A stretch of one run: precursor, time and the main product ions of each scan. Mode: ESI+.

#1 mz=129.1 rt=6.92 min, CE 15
- 84.1 (999)
- 99.1 (154)
- 112.1 (723)

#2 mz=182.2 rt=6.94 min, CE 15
- 96.1 (205)
- 96.1 (96)
- 100.1 (398)
- 166.0 (122)
- 166.1 (349)
- 182.2 (999)

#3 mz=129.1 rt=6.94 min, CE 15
- 84.1 (360)
- 84.2 (377)
- 85.1 (508)
- 112.1 (999)
- 129.1 (246)

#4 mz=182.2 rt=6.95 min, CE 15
- 83.1 (335)
- 106.8 (122)
- 109.1 (274)
- 109.1 (131)
- 113.1 (131)
- 138.1 (142)
- 152.1 (132)
- 166.1 (238)
- 168.0 (122)
- 182.2 (999)

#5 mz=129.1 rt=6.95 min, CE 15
- 82.1 (534)
- 112.1 (999)
- 113.1 (766)

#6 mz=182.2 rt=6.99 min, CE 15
- 63.0 (129)
- 81.1 (99)
- 96.1 (139)
- 99.0 (297)
- 100.0 (183)
- 100.1 (193)
- 125.1 (114)
- 136.1 (139)
- 166.1 (129)
- 182.2 (999)

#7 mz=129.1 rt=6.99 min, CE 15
- 84.1 (719)
- 111.1 (518)
- 112.1 (999)
- 128.9 (143)

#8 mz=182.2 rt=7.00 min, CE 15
- 82.1 (140)
- 83.0 (72)
- 83.1 (95)
- 99.0 (122)
- 100.1 (197)
- 137.1 (189)
- 156.1 (130)
- 182.2 (999)

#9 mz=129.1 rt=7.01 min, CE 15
- 84.1 (864)
- 112.1 (999)

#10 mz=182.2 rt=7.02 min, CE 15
- 83.1 (229)
- 96.0 (251)
- 99.0 (999)
- 103.0 (123)
- 110.3 (117)
- 130.2 (307)
- 165.1 (179)
- 175.7 (134)
- 182.1 (106)
- 182.2 (698)

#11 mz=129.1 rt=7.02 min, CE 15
- 85.5 (809)
- 98.3 (820)
- 112.1 (678)
- 112.1 (999)
- 112.3 (535)
- 118.3 (714)

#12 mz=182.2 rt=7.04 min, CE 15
- 95.1 (457)
- 96.1 (232)
- 100.1 (563)
- 101.0 (239)
- 138.1 (183)
- 140.0 (162)
- 143.1 (162)
- 167.1 (218)
- 182.2 (999)
- 182.3 (457)

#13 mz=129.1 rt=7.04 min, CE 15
- 84.1 (510)
- 84.1 (107)
- 85.1 (260)
- 112.1 (999)
- 113.1 (197)

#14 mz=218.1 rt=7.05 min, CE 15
- 84.1 (373)
- 85.0 (999)
- 99.0 (126)
- 115.7 (124)
- 144.1 (197)
- 159.1 (258)
- 159.5 (127)
- 203.2 (111)
- 204.8 (81)
- 218.1 (219)

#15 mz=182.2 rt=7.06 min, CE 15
- 80.8 (114)
- 81.0 (114)
- 83.1 (124)
- 99.0 (300)
- 99.4 (114)
- 100.1 (362)
- 120.1 (102)
- 122.1 (108)
- 165.1 (300)
- 182.2 (999)

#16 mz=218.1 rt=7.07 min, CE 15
- 85.0 (999)
- 85.1 (28)
- 86.0 (95)
- 102.1 (36)
- 129.1 (70)
- 132.0 (32)
- 144.1 (80)
- 159.1 (115)
- 162.1 (29)
- 218.1 (243)

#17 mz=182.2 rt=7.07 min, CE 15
- 50.7 (605)
- 83.0 (425)
- 83.3 (294)
- 100.1 (621)
- 124.1 (376)
- 137.1 (915)
- 165.1 (523)
- 182.2 (529)
- 182.2 (999)
- 182.2 (392)

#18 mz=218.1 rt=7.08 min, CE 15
- 64.1 (35)
- 66.8 (47)
- 84.1 (54)
- 85.0 (999)
- 129.1 (32)
- 144.1 (201)
- 151.9 (62)
- 201.0 (32)
- 218.1 (50)
- 218.1 (168)

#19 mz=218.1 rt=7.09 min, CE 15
- 84.1 (93)
- 85.0 (999)
- 86.0 (37)
- 129.1 (23)
- 144.1 (152)
- 159.1 (35)
- 160.1 (30)
- 218.1 (98)

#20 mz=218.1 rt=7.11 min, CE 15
- 84.1 (37)
- 85.0 (999)
- 86.0 (33)
- 129.1 (65)
- 144.1 (215)
- 159.1 (39)
- 218.1 (123)

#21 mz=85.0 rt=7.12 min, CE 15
- 70.0 (999)

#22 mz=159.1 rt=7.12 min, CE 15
- 56.0 (720)
- 69.4 (931)
- 114.4 (582)
- 128.6 (999)
- 144.4 (737)

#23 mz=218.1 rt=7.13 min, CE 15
- 84.1 (100)
- 85.0 (999)
- 86.0 (50)
- 144.1 (198)
- 159.1 (58)
- 218.1 (231)

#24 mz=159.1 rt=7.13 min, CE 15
- 134.1 (999)
- 147.8 (875)

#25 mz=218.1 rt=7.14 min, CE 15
- 84.1 (82)
- 85.0 (999)
- 85.3 (23)
- 86.0 (63)
- 129.1 (22)
- 144.1 (197)
- 145.1 (55)
- 159.1 (57)
- 218.1 (219)

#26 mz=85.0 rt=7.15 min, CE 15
- 69.3 (999)

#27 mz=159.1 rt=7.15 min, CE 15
- 80.6 (999)
- 143.1 (754)

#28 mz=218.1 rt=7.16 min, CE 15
- 84.1 (67)
- 85.0 (999)
- 86.0 (90)
- 144.1 (140)
- 159.1 (59)
- 218.1 (115)

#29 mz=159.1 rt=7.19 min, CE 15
- 116.1 (999)

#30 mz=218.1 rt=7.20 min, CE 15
- 84.1 (35)
- 85.0 (999)
- 86.0 (57)
- 99.0 (43)
- 128.5 (23)
- 129.1 (24)
- 144.1 (102)
- 145.1 (29)
- 159.1 (37)
- 218.1 (168)

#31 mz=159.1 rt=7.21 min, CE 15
- 61.4 (705)
- 136.1 (999)

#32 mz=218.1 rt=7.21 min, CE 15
- 84.1 (76)
- 85.0 (999)
- 86.0 (35)
- 99.0 (23)
- 118.9 (37)
- 144.1 (296)
- 144.4 (50)
- 145.1 (40)
- 218.1 (234)
- 218.2 (30)

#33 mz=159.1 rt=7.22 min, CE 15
- 143.1 (799)
- 145.1 (996)
- 148.1 (999)

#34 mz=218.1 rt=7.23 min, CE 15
- 84.1 (54)
- 85.0 (999)
- 86.0 (81)
- 99.0 (39)
- 121.6 (42)
- 129.1 (44)
- 133.1 (34)
- 143.6 (60)
- 144.1 (229)
- 165.4 (41)

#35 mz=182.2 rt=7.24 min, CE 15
- 83.1 (182)
- 91.0 (293)
- 99.0 (571)
- 103.0 (111)
- 106.1 (179)
- 107.1 (222)
- 135.7 (515)
- 165.1 (111)
- 182.2 (999)

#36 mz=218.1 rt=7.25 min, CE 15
- 58.1 (64)
- 60.1 (132)
- 84.1 (71)
- 85.0 (999)
- 85.4 (43)
- 129.1 (86)
- 144.1 (329)
- 144.1 (43)
- 174.1 (112)
- 218.1 (169)

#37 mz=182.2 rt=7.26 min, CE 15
- 83.1 (438)
- 99.0 (69)
- 99.0 (93)
- 100.1 (60)
- 118.1 (163)
- 155.1 (79)
- 165.1 (95)
- 182.1 (72)
- 182.2 (999)

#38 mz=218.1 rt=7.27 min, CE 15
- 85.0 (999)
- 86.0 (111)
- 99.0 (56)
- 120.9 (61)
- 131.1 (83)
- 144.1 (97)
- 145.4 (70)
- 205.9 (226)
- 212.6 (114)
- 218.1 (231)

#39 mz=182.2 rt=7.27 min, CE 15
- 85.0 (214)
- 95.0 (169)
- 98.2 (269)
- 99.0 (241)
- 99.0 (185)
- 106.1 (277)
- 110.1 (246)
- 130.3 (269)
- 144.1 (223)
- 182.2 (999)

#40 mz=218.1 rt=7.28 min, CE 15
- 56.1 (91)
- 61.9 (103)
- 85.0 (999)
- 91.0 (64)
- 99.0 (222)
- 119.1 (74)
- 142.3 (59)
- 144.1 (311)
- 145.1 (77)
- 204.1 (59)

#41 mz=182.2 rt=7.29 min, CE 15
- 83.1 (106)
- 96.2 (312)
- 99.0 (591)
- 103.0 (126)
- 137.1 (140)
- 156.1 (160)
- 182.2 (999)
- 182.2 (167)

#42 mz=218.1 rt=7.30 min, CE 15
- 72.6 (284)
- 85.0 (331)
- 85.0 (999)
- 136.9 (301)
- 144.1 (381)
- 146.1 (381)
- 159.1 (257)
- 178.1 (443)
- 207.0 (807)
- 218.1 (399)

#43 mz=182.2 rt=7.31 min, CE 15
- 83.1 (563)
- 99.0 (639)
- 100.1 (699)
- 100.1 (487)
- 121.2 (179)
- 137.1 (423)
- 182.2 (999)
- 182.2 (554)

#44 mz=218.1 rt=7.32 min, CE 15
- 85.0 (551)
- 128.1 (230)
- 136.0 (243)
- 144.1 (897)
- 150.9 (230)
- 152.0 (653)
- 182.5 (999)
- 187.3 (269)
- 191.1 (397)
- 218.1 (448)

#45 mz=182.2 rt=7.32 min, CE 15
- 95.1 (329)
- 127.2 (616)
- 137.1 (999)
- 138.1 (397)
- 165.1 (520)
- 182.1 (219)
- 182.2 (356)

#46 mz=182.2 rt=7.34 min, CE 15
- 83.1 (85)
- 96.1 (105)
- 99.0 (70)
- 101.0 (112)
- 113.3 (85)
- 121.1 (236)
- 154.1 (70)
- 182.1 (93)
- 182.2 (999)
- 182.2 (132)

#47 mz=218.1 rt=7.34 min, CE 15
- 55.0 (78)
- 85.0 (999)
- 99.0 (80)
- 99.8 (106)
- 130.1 (182)
- 134.7 (80)
- 141.0 (233)
- 148.1 (80)
- 159.1 (80)
- 178.1 (140)

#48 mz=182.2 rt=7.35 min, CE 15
- 91.0 (246)
- 99.0 (325)
- 101.9 (209)
- 109.1 (124)
- 130.1 (287)
- 137.1 (163)
- 153.1 (147)
- 158.0 (178)
- 182.1 (239)
- 182.2 (999)

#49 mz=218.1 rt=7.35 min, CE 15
- 85.0 (999)
- 99.0 (183)
- 105.1 (126)
- 118.9 (75)
- 142.1 (237)
- 175.1 (50)
- 189.0 (50)
- 189.1 (237)
- 203.1 (93)
- 218.1 (83)

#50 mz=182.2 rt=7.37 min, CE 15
- 83.1 (116)
- 110.9 (268)
- 117.0 (181)
- 182.2 (999)
- 182.5 (109)

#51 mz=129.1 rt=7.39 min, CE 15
- 84.2 (999)
- 111.8 (167)
- 112.1 (214)
- 113.1 (595)

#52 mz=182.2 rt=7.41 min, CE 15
- 60.9 (256)
- 82.0 (137)
- 83.1 (575)
- 99.0 (749)
- 114.1 (246)
- 123.1 (237)
- 137.1 (391)
- 169.1 (201)
- 182.2 (999)
- 182.2 (428)

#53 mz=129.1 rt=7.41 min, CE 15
- 84.1 (999)
- 91.0 (234)
- 112.1 (640)

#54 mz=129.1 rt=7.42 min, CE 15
- 56.1 (118)
- 84.1 (264)
- 88.2 (316)
- 112.1 (999)
- 113.1 (213)

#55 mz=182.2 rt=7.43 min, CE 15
- 82.0 (57)
- 95.1 (95)
- 96.1 (113)
- 99.0 (110)
- 110.1 (85)
- 123.1 (66)
- 136.0 (66)
- 156.2 (252)
- 165.1 (54)
- 182.2 (999)

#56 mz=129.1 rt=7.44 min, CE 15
- 84.0 (99)
- 84.1 (999)
- 110.1 (154)
- 111.1 (130)
- 111.5 (105)
- 112.1 (192)
- 112.1 (197)
- 127.0 (259)

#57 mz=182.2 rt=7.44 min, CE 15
- 83.1 (979)
- 95.1 (535)
- 102.9 (548)
- 106.1 (535)
- 122.1 (366)
- 137.1 (992)
- 155.1 (352)
- 165.1 (392)
- 182.2 (999)
- 182.2 (516)

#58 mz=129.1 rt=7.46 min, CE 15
- 84.1 (999)
- 84.1 (325)
- 112.1 (152)
- 112.1 (391)

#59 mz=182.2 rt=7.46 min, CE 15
- 75.9 (448)
- 99.0 (310)
- 99.9 (344)
- 99.9 (327)
- 113.1 (293)
- 118.2 (327)
- 138.1 (293)
- 167.0 (999)
- 182.2 (413)
- 182.2 (637)

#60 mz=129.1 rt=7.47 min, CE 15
- 84.1 (104)
- 112.1 (999)
- 113.1 (139)

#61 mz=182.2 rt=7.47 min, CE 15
- 99.0 (196)
- 99.0 (227)
- 100.1 (356)
- 137.1 (626)
- 141.1 (127)
- 155.1 (203)
- 182.2 (999)

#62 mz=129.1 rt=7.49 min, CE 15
- 50.8 (469)
- 84.1 (432)
- 112.1 (999)

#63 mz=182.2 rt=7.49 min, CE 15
- 101.0 (362)
- 103.3 (896)
- 110.1 (344)
- 123.0 (308)
- 124.1 (999)
- 131.6 (635)
- 155.1 (947)
- 165.1 (327)
- 182.2 (879)

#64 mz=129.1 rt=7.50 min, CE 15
- 84.1 (204)
- 112.1 (132)
- 112.1 (999)
- 113.1 (256)
- 113.6 (90)
- 116.8 (199)

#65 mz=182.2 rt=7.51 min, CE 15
- 81.1 (404)
- 83.1 (416)
- 100.1 (659)
- 125.1 (999)
- 135.1 (765)
- 137.1 (808)
- 137.4 (468)
- 141.9 (468)
- 142.2 (468)
- 182.2 (723)

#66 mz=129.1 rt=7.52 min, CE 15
- 84.1 (898)
- 111.1 (236)
- 112.1 (999)
- 113.1 (260)

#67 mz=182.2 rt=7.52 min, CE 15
- 99.0 (396)
- 100.1 (325)
- 102.9 (234)
- 137.1 (355)
- 138.1 (244)
- 139.5 (274)
- 141.1 (234)
- 152.1 (345)
- 166.1 (548)
- 182.2 (999)

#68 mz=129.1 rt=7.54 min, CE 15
- 57.7 (111)
- 84.1 (999)
- 112.1 (333)

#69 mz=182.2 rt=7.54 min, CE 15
- 95.1 (311)
- 100.1 (677)
- 103.0 (763)
- 114.2 (311)
- 137.1 (784)
- 142.1 (344)
- 161.9 (999)
- 165.1 (377)
- 166.1 (398)
- 182.2 (518)

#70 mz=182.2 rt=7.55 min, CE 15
- 83.1 (165)
- 95.2 (172)
- 99.0 (430)
- 99.0 (176)
- 100.1 (264)
- 122.1 (313)
- 137.1 (282)
- 164.0 (153)
- 165.1 (233)
- 182.2 (999)

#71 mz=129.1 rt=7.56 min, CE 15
- 84.1 (230)
- 112.1 (999)
- 129.1 (303)

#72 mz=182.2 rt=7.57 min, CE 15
- 84.4 (93)
- 85.0 (128)
- 100.1 (179)
- 125.0 (57)
- 137.1 (222)
- 182.2 (999)

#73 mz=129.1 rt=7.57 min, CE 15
- 82.1 (484)
- 84.1 (999)
- 85.1 (297)
- 112.1 (469)
- 129.1 (423)

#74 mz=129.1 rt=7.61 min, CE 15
- 84.1 (999)
- 112.1 (531)
- 129.1 (457)

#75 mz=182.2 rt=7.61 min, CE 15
- 84.1 (124)
- 99.0 (244)
- 122.1 (124)
- 124.0 (91)
- 137.1 (72)
- 160.2 (96)
- 167.1 (134)
- 182.2 (213)
- 182.2 (999)

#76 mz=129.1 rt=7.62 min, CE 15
- 84.1 (758)
- 97.1 (218)
- 112.1 (999)

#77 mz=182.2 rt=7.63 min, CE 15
- 83.2 (176)
- 99.0 (568)
- 100.0 (273)
- 100.1 (155)
- 137.1 (379)
- 137.1 (112)
- 138.1 (999)
- 182.2 (411)
- 182.2 (309)
- 182.2 (570)

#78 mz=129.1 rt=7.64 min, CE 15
- 70.1 (561)
- 80.7 (418)
- 84.1 (879)
- 98.8 (701)
- 112.1 (999)
- 114.1 (283)

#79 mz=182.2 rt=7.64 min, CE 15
- 95.1 (402)
- 99.0 (543)
- 106.1 (727)
- 109.2 (315)
- 138.1 (304)
- 138.1 (191)
- 139.1 (206)
- 148.1 (185)
- 165.1 (239)
- 182.2 (999)

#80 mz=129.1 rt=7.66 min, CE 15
- 84.1 (322)
- 85.1 (159)
- 112.1 (999)

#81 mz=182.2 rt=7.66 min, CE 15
- 83.0 (547)
- 95.1 (862)
- 100.1 (506)
- 103.0 (353)
- 112.1 (205)
- 137.1 (233)
- 152.1 (315)
- 165.1 (999)
- 182.2 (479)

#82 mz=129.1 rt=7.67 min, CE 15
- 84.1 (999)
- 85.1 (411)
- 110.1 (444)
- 112.1 (200)
- 113.1 (244)

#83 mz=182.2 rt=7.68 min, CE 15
- 84.3 (288)
- 100.1 (999)
- 122.0 (626)
- 137.1 (559)
- 143.0 (372)
- 165.1 (637)
- 165.1 (345)
- 178.1 (440)
- 182.2 (579)
- 182.5 (660)

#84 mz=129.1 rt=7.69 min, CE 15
- 84.1 (999)
- 112.1 (515)
- 113.1 (700)

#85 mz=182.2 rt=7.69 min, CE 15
- 68.0 (103)
- 80.0 (207)
- 95.1 (211)
- 99.0 (268)
- 99.0 (177)
- 123.0 (184)
- 137.1 (180)
- 145.1 (234)
- 165.1 (211)
- 182.2 (999)

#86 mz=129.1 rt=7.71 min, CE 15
- 84.1 (150)
- 112.1 (999)
- 112.1 (363)

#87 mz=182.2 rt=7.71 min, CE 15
- 74.6 (83)
- 80.0 (138)
- 99.0 (110)
- 106.1 (236)
- 112.1 (151)
- 137.1 (83)
- 138.1 (196)
- 155.1 (83)
- 165.1 (250)
- 182.2 (999)

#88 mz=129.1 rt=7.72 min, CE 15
- 84.1 (570)
- 90.0 (119)
- 112.1 (999)
- 113.1 (303)
- 113.4 (89)
- 129.1 (159)

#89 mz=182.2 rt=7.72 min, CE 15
- 55.0 (184)
- 95.3 (673)
- 100.1 (306)
- 113.0 (469)
- 153.0 (275)
- 159.2 (999)
- 166.1 (153)
- 182.2 (418)
- 182.3 (153)

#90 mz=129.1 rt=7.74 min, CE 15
- 57.1 (658)
- 87.1 (639)
- 93.2 (879)
- 102.6 (879)
- 112.1 (999)

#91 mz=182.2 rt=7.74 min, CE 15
- 60.7 (287)
- 74.5 (999)
- 83.9 (263)
- 85.5 (263)
- 97.1 (263)
- 99.0 (408)
- 100.1 (366)
- 137.1 (434)
- 165.1 (526)
- 182.2 (894)

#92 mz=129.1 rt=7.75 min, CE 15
- 84.1 (201)
- 84.7 (127)
- 85.1 (221)
- 112.1 (999)

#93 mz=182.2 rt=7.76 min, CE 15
- 83.1 (226)
- 100.1 (121)
- 124.1 (161)
- 135.3 (274)
- 165.1 (282)
- 168.1 (121)
- 175.9 (161)
- 182.2 (999)
- 182.2 (219)

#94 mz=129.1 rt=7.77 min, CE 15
- 84.1 (105)
- 90.5 (265)
- 112.1 (999)
- 129.1 (173)

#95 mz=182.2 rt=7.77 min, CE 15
- 83.1 (811)
- 99.0 (999)
- 107.9 (232)
- 109.1 (463)
- 119.1 (420)
- 137.1 (507)
- 138.1 (362)
- 154.1 (290)
- 168.0 (290)
- 182.2 (791)

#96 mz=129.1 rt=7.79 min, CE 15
- 77.1 (204)
- 84.1 (114)
- 88.7 (182)
- 112.1 (999)
- 120.5 (204)

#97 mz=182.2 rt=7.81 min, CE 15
- 83.1 (327)
- 125.0 (327)
- 137.1 (179)
- 149.1 (99)
- 152.1 (160)
- 182.2 (999)

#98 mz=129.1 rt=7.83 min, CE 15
- 50.1 (758)
- 84.1 (999)
- 112.1 (672)
- 113.1 (754)
- 113.1 (140)
- 129.1 (379)

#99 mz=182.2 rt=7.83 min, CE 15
- 56.0 (513)
- 78.0 (521)
- 93.0 (890)
- 100.1 (890)
- 137.1 (999)
- 155.5 (977)

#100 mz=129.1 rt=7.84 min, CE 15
- 112.1 (999)

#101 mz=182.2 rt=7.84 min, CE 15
- 83.1 (121)
- 101.0 (107)
- 124.0 (168)
- 138.1 (135)
- 165.1 (205)
- 182.2 (999)

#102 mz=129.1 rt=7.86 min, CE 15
- 112.1 (999)
- 115.0 (93)

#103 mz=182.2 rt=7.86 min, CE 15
- 83.0 (178)
- 96.0 (178)
- 99.0 (999)
- 103.0 (300)
- 124.1 (222)
- 137.1 (566)
- 163.5 (189)
- 182.2 (866)

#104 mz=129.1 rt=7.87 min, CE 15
- 51.7 (156)
- 61.7 (124)
- 71.1 (97)
- 84.1 (86)
- 111.1 (140)
- 112.1 (999)
- 118.3 (168)

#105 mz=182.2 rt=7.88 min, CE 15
- 99.0 (335)
- 105.2 (156)
- 106.1 (230)
- 124.1 (99)
- 135.0 (158)
- 138.1 (217)
- 166.1 (145)
- 182.2 (999)

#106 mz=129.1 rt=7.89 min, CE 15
- 54.0 (155)
- 73.3 (164)
- 83.9 (147)
- 84.1 (999)
- 94.3 (142)
- 112.1 (722)
- 113.1 (500)

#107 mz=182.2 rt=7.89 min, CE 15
- 86.6 (313)
- 121.1 (176)
- 136.1 (244)
- 140.1 (391)
- 165.1 (628)
- 165.1 (360)
- 167.1 (147)
- 182.1 (166)
- 182.2 (516)
- 182.2 (999)

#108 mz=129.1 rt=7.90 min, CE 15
- 68.9 (117)
- 84.1 (466)
- 111.9 (117)
- 112.1 (999)
- 113.1 (148)
- 129.1 (617)
- 129.3 (117)

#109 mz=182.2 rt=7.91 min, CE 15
- 83.0 (495)
- 96.1 (478)
- 99.0 (339)
- 146.0 (165)
- 149.2 (200)
- 182.2 (999)
- 182.2 (362)

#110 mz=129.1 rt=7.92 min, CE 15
- 84.1 (127)
- 102.3 (262)
- 112.1 (999)
- 113.1 (186)
- 117.7 (195)
- 118.1 (127)

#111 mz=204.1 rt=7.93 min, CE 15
- 84.1 (186)
- 84.3 (173)
- 85.0 (999)
- 85.1 (64)
- 109.1 (82)
- 112.1 (423)
- 113.8 (100)
- 130.1 (75)
- 144.1 (324)
- 204.1 (93)

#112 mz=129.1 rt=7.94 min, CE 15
- 84.1 (999)
- 105.7 (854)
- 112.1 (327)
- 129.1 (472)

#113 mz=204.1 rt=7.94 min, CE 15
- 84.1 (239)
- 85.0 (999)
- 85.1 (214)
- 85.1 (87)
- 129.1 (104)
- 129.1 (130)
- 144.1 (116)
- 145.0 (94)
- 145.1 (104)
- 204.1 (121)

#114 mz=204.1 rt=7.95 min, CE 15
- 83.2 (36)
- 84.1 (221)
- 85.0 (999)
- 86.0 (51)
- 112.1 (185)
- 129.1 (27)
- 144.1 (109)
- 172.8 (105)
- 204.1 (83)
- 204.2 (27)

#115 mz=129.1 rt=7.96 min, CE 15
- 84.1 (318)
- 103.0 (329)
- 112.1 (999)
- 114.1 (272)

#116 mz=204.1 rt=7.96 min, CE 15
- 84.1 (105)
- 85.0 (999)
- 86.0 (41)
- 112.1 (62)
- 129.1 (24)
- 144.1 (248)
- 145.0 (73)
- 145.1 (49)
- 204.1 (221)

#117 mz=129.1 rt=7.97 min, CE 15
- 84.1 (80)
- 97.9 (100)
- 112.1 (999)

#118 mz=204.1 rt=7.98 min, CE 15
- 84.1 (69)
- 85.0 (999)
- 86.0 (50)
- 112.1 (50)
- 129.1 (33)
- 144.1 (184)
- 145.0 (91)
- 145.1 (32)
- 204.1 (122)
- 204.1 (62)

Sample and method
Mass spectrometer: Waters SYNAPT G2-S
